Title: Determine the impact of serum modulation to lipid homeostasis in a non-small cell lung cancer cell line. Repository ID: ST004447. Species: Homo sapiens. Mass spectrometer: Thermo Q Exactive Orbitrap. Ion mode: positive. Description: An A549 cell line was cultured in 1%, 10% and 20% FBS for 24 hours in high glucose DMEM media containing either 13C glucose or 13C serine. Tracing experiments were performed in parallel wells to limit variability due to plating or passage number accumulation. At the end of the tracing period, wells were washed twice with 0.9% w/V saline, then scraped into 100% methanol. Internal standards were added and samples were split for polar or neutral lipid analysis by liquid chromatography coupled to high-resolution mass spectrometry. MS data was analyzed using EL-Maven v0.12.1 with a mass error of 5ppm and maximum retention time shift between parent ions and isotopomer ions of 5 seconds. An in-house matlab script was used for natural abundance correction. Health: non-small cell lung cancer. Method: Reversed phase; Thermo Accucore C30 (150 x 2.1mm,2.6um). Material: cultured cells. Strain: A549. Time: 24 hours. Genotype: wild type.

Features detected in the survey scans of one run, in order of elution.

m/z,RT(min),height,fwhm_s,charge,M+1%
630.332,21.57,1.4e5,63,-,-
796.702,21.61,4.1e5,8,1,54
791.840,21.61,1.1e5,8,-,-
905.749,21.62,2.2e5,19,-,-
904.746,21.62,2.0e5,18,-,-
898.726,21.63,3.9e5,19,-,-
1174.830,21.63,3.3e5,6,2,142
790.837,21.64,2.3e5,8,-,-
1174.330,21.64,1.4e5,5,-,-
903.743,21.65,3.3e5,19,-,-
906.753,21.65,1.1e5,17,1,91
901.736,21.66,4.1e5,20,-,-
899.730,21.67,2.3e5,20,1,90
554.533,21.67,1.7e5,122,-,-
652.661,21.67,1.7e5,6,1,43
902.739,21.69,3.1e5,19,-,-
531.525,21.72,1.5e5,20,-,-
505.496,21.74,1.1e5,68,-,-
843.732,21.75,4.7e5,16,1,50
664.660,21.76,1.5e5,6,1,61
1211.338,21.76,1.4e5,5,2,218
666.667,21.76,1.3e5,5,1,40
830.699,21.78,2.2e5,25,-,-
874.717,21.80,1.7e5,30,-,-
878.730,21.82,2.0e5,27,-,-
831.703,21.82,1.2e5,21,-,-
283.263,21.83,1.7e5,8,-,-
589.516,21.84,3.4e5,6,1,43
311.294,21.84,2.0e5,8,-,-
873.713,21.85,1.8e5,32,-,-
725.676,21.85,1.7e5,7,1,53
879.733,21.86,2.5e5,26,-,-
561.573,21.87,2.4e5,26,-,-
630.332,21.88,1.4e5,33,-,-
1248.346,21.88,1.3e5,5,2,198
875.720,21.89,3.9e5,26,1,74
872.710,21.89,3.6e5,29,-,-
880.738,21.89,1.8e5,20,-,-
881.741,21.89,1.7e5,25,-,-
940.738,21.89,1.1e5,5,-,-
969.765,21.90,8.5e5,8,1,69
712.644,21.90,6.9e5,10,1,45
943.749,21.90,2.6e5,6,1,73
966.754,21.90,2.4e5,7,1,62
925.736,21.90,1.2e5,17,1,91
947.762,21.91,1.3e5,6,1,71
717.600,21.91,1.2e5,10,1,49
369.351,21.91,1.2e5,15,-,-
902.800,21.96,1.9e5,6,-,-
887.689,21.97,3.5e5,6,1,59
899.791,21.97,1.9e5,5,-,-
901.796,21.97,1.9e5,6,-,-
908.820,21.97,1.1e5,5,1,82
898.787,21.98,1.9e5,5,-,-
900.793,21.98,1.9e5,6,-,-
896.780,21.98,1.4e5,6,-,-
910.766,21.98,1.3e5,5,1,65
894.774,21.98,1.1e5,5,1,85
636.665,21.99,2.1e5,6,1,53
903.803,21.99,1.9e5,6,1,87
897.784,21.99,1.4e5,5,-,-
862.895,21.99,1.1e5,9,1,50
995.779,22.01,3.2e5,6,1,64
842.725,22.01,1.9e5,6,-,-
858.694,22.02,1.3e5,8,1,53
600.556,22.04,1.3e5,16,-,-
235.119,22.05,1.3e5,241,-,-
678.676,22.08,1.4e5,6,1,46
919.747,22.11,1.5e5,8,1,67
945.764,22.12,4.9e5,8,1,63
1322.867,22.12,2.2e5,6,2,156
1323.866,22.14,4.4e5,6,2,118
942.754,22.14,1.5e5,7,1,66
486.456,22.16,5.4e5,6,1,32
951.785,22.16,1.1e5,6,-,-
971.780,22.17,7.7e5,14,1,65
730.685,22.17,2.8e5,6,-,-
832.884,22.17,1.7e5,8,1,62
522.560,22.17,1.6e5,5,-,-
785.738,22.18,8.4e5,5,1,54
756.701,22.18,5.4e5,6,-,-
500.472,22.18,5.3e5,5,1,31
778.636,22.18,4.3e5,6,1,52
873.746,22.18,2.9e5,8,1,66
752.620,22.18,2.3e5,5,1,48
968.770,22.18,2.2e5,15,-,-
849.737,22.18,1.6e5,5,1,60
332.119,22.18,1.2e5,218,-,-
512.472,22.19,9.4e5,5,1,32
869.733,22.19,6.4e5,8,1,62
877.759,22.20,2.6e5,8,1,54
866.723,22.20,2.5e5,8,1,52
983.779,22.20,1.5e5,6,-,-
843.714,22.21,1.3e5,6,1,75
633.629,22.21,1.2e5,21,-,-
630.331,22.22,1.6e5,76,-,-
895.749,22.23,8.3e5,10,1,60
574.558,22.23,1.3e5,173,-,-
892.739,22.23,2.7e5,10,1,67
844.739,22.23,1.3e5,6,1,74
902.771,22.25,1.2e5,10,-,-
974.790,22.27,1.7e5,15,-,-
900.764,22.28,1.2e5,12,-,-
921.764,22.32,4.9e5,12,1,65
918.754,22.34,1.4e5,22,-,-
1023.810,22.36,1.2e5,17,1,81
582.563,22.39,1.5e5,102,-,-
985.795,22.42,1.4e5,8,1,70
871.748,22.43,3.3e5,17,-,-
845.734,22.43,1.8e5,8,1,56
755.713,22.44,1.3e5,6,1,51
753.706,22.47,1.6e5,5,1,48
745.707,22.48,3.6e5,6,1,47
994.786,22.49,1.1e6,6,1,74
1002.750,22.49,3.8e5,6,1,64
909.765,22.49,2.9e5,10,1,66
1005.824,22.49,1.1e5,8,1,69
883.749,22.50,2.5e5,8,1,69
1018.724,22.50,1.4e5,6,1,80
796.720,22.50,1.2e5,9,-,-
977.800,22.51,9.3e5,5,1,57
968.770,22.51,6.5e5,5,1,74
976.798,22.51,5.7e5,7,-,-
981.813,22.51,5.6e5,6,1,51
976.736,22.51,2.3e5,6,1,91
797.723,22.51,1.1e5,11,-,-
982.756,22.52,1.1e5,4,-,-
795.717,22.53,2.2e5,10,-,-
799.730,22.53,1.1e5,10,1,75
769.702,22.54,1.1e5,8,1,67
740.676,22.55,8.3e5,8,1,45
617.547,22.55,1.7e5,7,1,46
766.691,22.55,1.2e5,13,1,62
612.592,22.56,7.6e5,6,1,40
311.294,22.56,1.7e5,7,-,-
801.737,22.56,1.3e5,11,1,57
745.631,22.57,1.3e5,9,1,50
822.736,22.58,1.4e5,15,-,-
742.682,22.58,1.1e5,10,-,-
935.780,22.58,1.2e5,13,1,77
873.754,22.59,2.0e5,16,-,-
877.768,22.60,1.3e5,19,1,69
727.691,22.61,1.3e5,6,1,62
821.733,22.62,2.3e5,18,-,-
254.161,22.66,1.6e5,261,-,-
371.162,22.67,1.1e5,140,-,-
901.744,22.69,1.4e5,22,-,-
903.750,22.70,2.7e5,17,1,79
907.764,22.70,1.7e5,19,1,79
902.747,22.70,1.4e5,15,-,-
947.780,22.71,1.0e6,6,1,60
954.803,22.71,1.7e5,6,-,-
818.723,22.71,1.4e5,25,-,-
996.801,22.72,9.8e5,7,1,75
955.806,22.72,2.5e5,7,1,49
970.785,22.73,1.1e6,8,1,69
944.769,22.73,5.0e5,7,1,68
978.750,22.73,3.8e5,7,1,64
1004.766,22.73,3.6e5,6,1,59
951.795,22.73,2.8e5,5,1,65
975.742,22.73,1.4e5,8,1,72
1020.739,22.73,1.3e5,7,1,63
874.930,22.73,1.2e5,12,1,64
1001.757,22.73,1.1e5,6,-,-
1007.836,22.73,1.1e5,7,-,-
981.821,22.74,7.8e5,6,1,59
900.741,22.74,2.4e5,24,-,-
994.723,22.74,1.4e5,6,-,-
961.795,22.74,1.3e5,17,1,72
984.770,22.74,1.1e5,5,-,-
977.808,22.75,8.4e5,6,1,71
985.835,22.75,3.1e5,6,1,51
556.441,22.75,1.3e5,232,-,-
813.769,22.76,8.4e5,6,1,53
589.602,22.76,1.5e5,29,-,-
952.734,22.76,1.3e5,9,-,-
877.735,22.76,1.1e5,18,-,-
540.503,22.77,9.2e5,6,1,38
806.667,22.77,4.9e5,6,1,54
500.472,22.77,3.4e5,5,1,34
789.688,22.77,1.2e5,4,-,-
784.732,22.78,6.5e5,6,-,-
930.802,22.78,5.5e5,13,-,-
885.764,22.78,2.6e5,22,1,62
891.783,22.78,1.1e5,9,-,-
902.720,22.80,6.9e5,8,1,58
911.811,22.80,4.4e5,9,1,57
925.725,22.80,2.5e5,13,1,76
906.733,22.80,2.5e5,8,1,65
891.754,22.80,2.5e5,5,-,-
918.693,22.80,2.4e5,8,1,50
911.750,22.80,1.5e5,8,-,-
889.778,22.80,1.2e5,23,-,-
928.735,22.81,7.9e5,11,1,63
863.690,22.81,4.1e5,6,1,75
893.761,22.81,2.8e5,7,-,-
899.710,22.81,2.7e5,9,-,-
944.709,22.81,2.6e5,10,1,65
889.808,22.81,2.2e5,5,1,50
888.744,22.81,1.8e5,6,-,-
915.825,22.81,1.6e5,9,1,59
806.722,22.81,1.3e5,18,1,66
1100.274,22.81,1.1e5,115,-,-
875.762,22.82,9.4e5,6,1,69
881.781,22.82,9.2e5,5,1,56
885.795,22.82,5.0e5,6,1,52
885.673,22.82,4.8e5,6,1,64
908.743,22.82,3.2e5,8,1,60
890.751,22.82,2.6e5,6,-,-
892.758,22.82,2.6e5,6,-,-
889.748,22.82,2.0e5,5,-,-
912.753,22.82,1.9e5,8,1,52
887.742,22.82,1.6e5,5,-,-
287.200,22.82,1.2e5,102,-,-
882.753,22.82,1.1e5,21,-,-
934.757,22.82,1.1e5,18,-,-
868.739,22.83,5.6e5,6,1,60
876.704,22.83,1.7e5,6,1,61
987.810,22.83,1.6e5,9,-,-
809.731,22.83,1.2e5,9,-,-
930.741,22.84,2.6e5,12,-,-
754.691,22.84,2.5e5,17,1,53
888.805,22.84,1.8e5,6,-,-
835.748,22.84,1.4e5,14,-,-
886.739,22.84,1.3e5,6,-,-
900.713,22.85,1.4e5,10,1,75
1022.815,22.85,4.1e5,7,1,75
481.157,22.85,1.1e5,198,-,-
829.759,22.85,1.1e5,6,-,-
946.785,22.87,9.1e5,11,-,-
550.592,22.87,1.6e5,6,-,-
1005.831,22.88,4.3e5,6,1,80
954.750,22.88,3.4e5,9,1,67
1009.844,22.89,3.8e5,6,1,50
951.741,22.89,1.2e5,11,1,71
796.739,22.93,4.3e5,7,1,58
799.749,22.93,1.3e5,5,1,61
770.723,22.97,1.2e5,5,1,59
980.766,22.99,2.1e5,9,-,-
972.801,23.00,6.8e5,19,-,-
904.735,23.04,3.4e5,10,1,64
844.738,23.04,1.6e5,8,1,54
910.753,23.04,1.2e5,7,-,-
920.708,23.04,1.1e5,9,1,58
908.810,23.05,4.9e5,17,-,-
909.813,23.06,6.4e5,17,1,53
930.751,23.06,3.6e5,18,1,61
896.770,23.07,1.1e6,16,-,-
903.793,23.07,9.5e5,10,1,71
877.777,23.07,5.4e5,8,1,69
870.755,23.07,5.3e5,9,1,63
907.807,23.08,9.1e5,17,-,-
879.785,23.08,6.5e5,8,1,63
883.798,23.08,4.9e5,6,1,51
887.811,23.08,2.1e5,6,1,59
912.822,23.08,1.9e5,18,-,-
942.750,23.08,1.6e5,9,1,60
901.724,23.08,1.3e5,8,-,-
762.603,23.09,4.1e5,14,1,49
934.786,23.09,3.8e5,6,1,65
878.719,23.09,1.6e5,9,1,76
909.774,23.11,2.7e5,7,-,-
917.800,23.11,2.6e5,8,-,-
1027.842,23.12,5.1e5,7,1,72
919.807,23.12,2.9e5,7,1,47
916.736,23.12,1.6e5,6,1,52
832.718,23.12,1.3e5,13,-,-
833.782,23.14,7.1e5,13,1,51
908.770,23.14,4.5e5,8,-,-
1007.845,23.14,2.6e5,7,1,73
828.704,23.14,2.5e5,12,1,62
1011.860,23.14,1.8e5,7,1,57
918.803,23.14,1.7e5,7,-,-
802.688,23.14,1.6e5,8,1,62
910.778,23.14,1.5e5,6,-,-
827.762,23.15,9.3e5,12,1,64
803.753,23.15,8.7e5,8,1,53
998.816,23.15,7.0e5,7,1,85
807.766,23.15,6.2e5,9,1,59
811.780,23.15,4.1e5,9,1,46
885.765,23.15,2.6e5,6,1,66
1006.781,23.15,2.3e5,6,1,63
815.793,23.15,2.3e5,9,1,43
915.794,23.15,2.2e5,9,1,81
810.715,23.15,1.2e5,8,-,-
840.805,23.15,1.1e5,12,-,-
241.101,23.15,1.1e5,221,-,-
829.769,23.16,1.1e6,11,1,55
820.739,23.16,9.7e5,13,1,57
797.733,23.16,9.5e5,8,1,62
801.747,23.16,6.9e5,9,1,72
795.726,23.16,3.5e5,10,-,-
837.795,23.16,3.2e5,12,1,51
841.809,23.16,1.6e5,14,-,-
369.351,23.16,1.2e5,13,-,-
578.512,23.16,1.2e5,13,-,-
893.792,23.16,1.1e5,5,-,-
889.781,23.16,1.1e5,9,1,79
976.815,23.16,1.2e6,8,-,-
981.831,23.16,4.7e5,8,1,66
779.744,23.16,2.1e5,6,-,-
834.724,23.16,1.4e5,13,-,-
861.765,23.16,1.2e5,23,-,-
771.717,23.17,2.1e5,6,-,-
783.757,23.17,1.6e5,6,1,64
775.731,23.17,1.6e5,5,1,66
981.771,23.17,1.6e5,6,-,-
787.771,23.17,1.4e5,6,-,-
836.731,23.17,1.3e5,13,-,-
922.786,23.18,1.1e6,17,-,-
985.844,23.18,2.9e5,8,1,57
781.751,23.18,1.8e5,6,-,-
773.662,23.18,1.6e5,9,-,-
814.790,23.18,1.5e5,9,-,-
768.707,23.19,1.1e6,8,1,49
794.723,23.19,5.9e5,11,-,-
935.829,23.19,5.6e5,10,1,49
832.779,23.19,5.0e5,12,-,-
836.792,23.19,2.2e5,13,-,-
913.826,23.19,2.2e5,16,1,50
927.741,23.19,1.6e5,15,-,-
964.815,23.19,1.3e5,12,1,93
780.748,23.19,1.3e5,5,-,-
946.726,23.19,1.1e5,19,-,-
929.809,23.20,9.0e5,9,-,-
931.815,23.20,8.1e5,9,1,65
853.778,23.20,5.3e5,13,1,69
854.719,23.20,2.8e5,15,1,62
932.757,23.20,2.0e5,19,1,62
859.798,23.21,3.8e5,20,1,47
911.820,23.21,3.6e5,17,-,-
863.811,23.21,1.3e5,20,-,-
963.811,23.22,2.0e5,10,-,-
939.842,23.22,1.9e5,8,1,44
825.695,23.22,1.3e5,15,-,-
1055.796,23.22,1.2e5,6,-,-
1054.794,23.22,1.1e5,7,-,-
855.784,23.23,6.2e5,13,1,58
846.754,23.24,7.9e5,16,1,57
851.709,23.24,1.2e5,17,-,-
915.833,23.25,1.1e5,16,-,-
1029.849,23.28,5.2e5,8,-,-
1024.832,23.28,2.1e5,9,-,-
757.728,23.31,1.4e5,6,-,-
881.738,23.32,1.1e5,12,-,-
989.827,23.35,1.9e5,9,1,86
1091.805,23.37,2.0e5,7,2,112
936.801,23.37,1.6e5,6,-,-
1050.847,23.38,1.3e5,5,1,81
1055.863,23.39,3.5e5,8,1,57
1053.856,23.39,2.5e5,8,1,77
919.815,23.39,1.6e5,9,1,80
972.800,23.40,9.3e5,6,1,70
975.813,23.40,7.9e5,9,-,-
910.785,23.40,3.0e5,8,-,-
991.833,23.40,1.3e5,10,1,73
977.757,23.40,1.3e5,5,1,82
1008.797,23.40,1.1e5,5,-,-
913.796,23.41,7.5e5,9,1,66
292.133,23.41,1.3e5,199,-,-
1000.831,23.42,4.4e5,7,-,-
887.780,23.42,2.7e5,13,1,63
965.858,23.42,2.7e5,8,-,-
982.780,23.42,1.8e5,13,-,-
917.810,23.42,1.7e5,6,-,-
962.784,23.42,1.4e5,2,-,-
593.569,23.42,1.3e5,62,-,-
606.544,23.42,1.3e5,5,-,-
961.843,23.43,1.0e6,8,1,51
953.755,23.43,6.2e5,6,1,75
972.739,23.43,4.9e5,7,1,68
981.840,23.43,4.8e5,11,1,67
985.852,23.43,3.4e5,6,1,66
338.253,23.43,3.1e5,951,-,-
969.729,23.43,1.8e5,7,1,78
916.805,23.43,1.8e5,7,-,-
730.530,23.43,1.6e5,76,-,-
322.174,23.43,1.4e5,58,-,-
984.787,23.43,1.2e5,17,-,-
908.236,23.43,1.2e5,13,-,-
851.251,23.43,1.1e5,13,-,-
980.768,23.43,1.1e5,6,-,-
1206.332,23.43,1.1e5,11,-,-
872.770,23.44,5.9e5,24,-,-
950.738,23.44,1.8e5,6,-,-
630.331,23.44,1.8e5,4,-,-
652.527,23.44,1.7e5,6,-,-
344.225,23.44,1.4e5,27,-,-
884.770,23.44,1.4e5,12,-,-
988.860,23.44,1.4e5,7,-,-
947.867,23.44,1.4e5,6,-,-
812.750,23.44,1.3e5,3,-,-
604.348,23.44,1.3e5,115,-,-
863.779,23.45,8.2e5,13,1,65
927.741,23.45,7.5e5,7,1,76
946.723,23.45,6.0e5,7,1,70
834.753,23.45,5.6e5,11,-,-
841.777,23.45,2.7e5,8,-,-
836.759,23.45,1.6e5,11,-,-
989.864,23.45,1.5e5,5,-,-
